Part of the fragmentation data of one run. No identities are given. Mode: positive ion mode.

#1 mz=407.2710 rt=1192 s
peaks = {133.0338: 268, 239.1359: 466, 257.2463: 213, 305.1815: 217, 347.3502: 306, 349.3766: 136, 361.4041: 105, 371.4182: 113, 389.3961: 1000, 390.3213: 136}

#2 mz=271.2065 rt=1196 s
peaks = {163.1553: 78, 201.1398: 91, 211.1582: 85, 213.2256: 75, 215.2055: 386, 227.0449: 103, 229.2504: 165, 235.2706: 69, 243.2325: 123, 253.2831: 1000}

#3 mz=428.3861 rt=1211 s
peaks = {269.2644: 248, 270.2626: 375, 309.2510: 343, 318.9791: 631, 341.0093: 1000, 365.2632: 229, 383.3078: 884, 402.1149: 137, 410.3043: 474, 411.3823: 796}

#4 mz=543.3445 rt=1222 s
peaks = {480.2762: 278, 483.3441: 220, 485.4054: 1000, 496.3566: 162, 498.6671: 230, 507.6117: 150, 508.4719: 754, 525.4174: 669, 526.4636: 732, 534.9664: 196}

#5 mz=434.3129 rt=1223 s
peaks = {296.2175: 183, 322.6994: 604, 327.2546: 176, 349.3531: 200, 376.3752: 464, 378.0301: 220, 389.1452: 196, 398.3423: 254, 416.2944: 1000, 417.3869: 779}

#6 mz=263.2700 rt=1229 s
peaks = {123.1556: 44, 132.0787: 1000, 146.1573: 51, 245.2683: 358}

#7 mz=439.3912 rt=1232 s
peaks = {249.1898: 60, 354.0173: 52, 365.3171: 162, 379.2612: 45, 383.2374: 163, 403.6535: 81, 421.3613: 510, 422.4671: 1000}

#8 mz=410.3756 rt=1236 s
peaks = {348.4291: 100, 350.3749: 1000, 351.3131: 103, 352.3407: 222, 365.4361: 83, 369.1912: 210, 392.4232: 304, 393.4425: 150}

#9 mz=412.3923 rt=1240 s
peaks = {301.0820: 399, 326.9341: 198, 335.3103: 272, 349.3372: 479, 351.7401: 233, 354.3889: 207, 367.0909: 358, 370.2927: 227, 395.4449: 1000, 403.9164: 554}

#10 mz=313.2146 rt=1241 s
peaks = {137.1049: 69, 191.1403: 119, 253.2072: 147, 257.2655: 106, 271.3128: 91, 281.2806: 97, 282.3375: 163, 285.3475: 130, 295.3149: 1000, 296.3529: 73}

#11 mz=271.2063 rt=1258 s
peaks = {136.9300: 41, 149.1435: 109, 153.1713: 46, 190.0087: 64, 211.1882: 154, 214.0875: 40, 221.1976: 41, 243.1705: 104, 253.3030: 1000}

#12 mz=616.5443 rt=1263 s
peaks = {461.5616: 135, 462.4674: 82, 475.4421: 61, 476.5216: 258, 477.4178: 240, 502.4084: 213, 503.4421: 1000, 504.4391: 799, 599.4202: 75, 607.9270: 55}

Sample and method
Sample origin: Homo sapiens
MS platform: LTQ Orbitrap Velos
Preparation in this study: MPLEx chloroform/methanol extraction of cells; lipid (organic) phase dried and analysed by LC-MS/MS on an LTQ Orbitrap Velos, HSS T3 column, positive mode.
Time: 12 h
Treatment: mock infection (no virus)
Method: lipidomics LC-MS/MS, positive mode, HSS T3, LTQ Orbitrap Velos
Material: primary lung fibroblasts
Title: Primary human fibroblasts lipidome response to an icMERS coronavirus
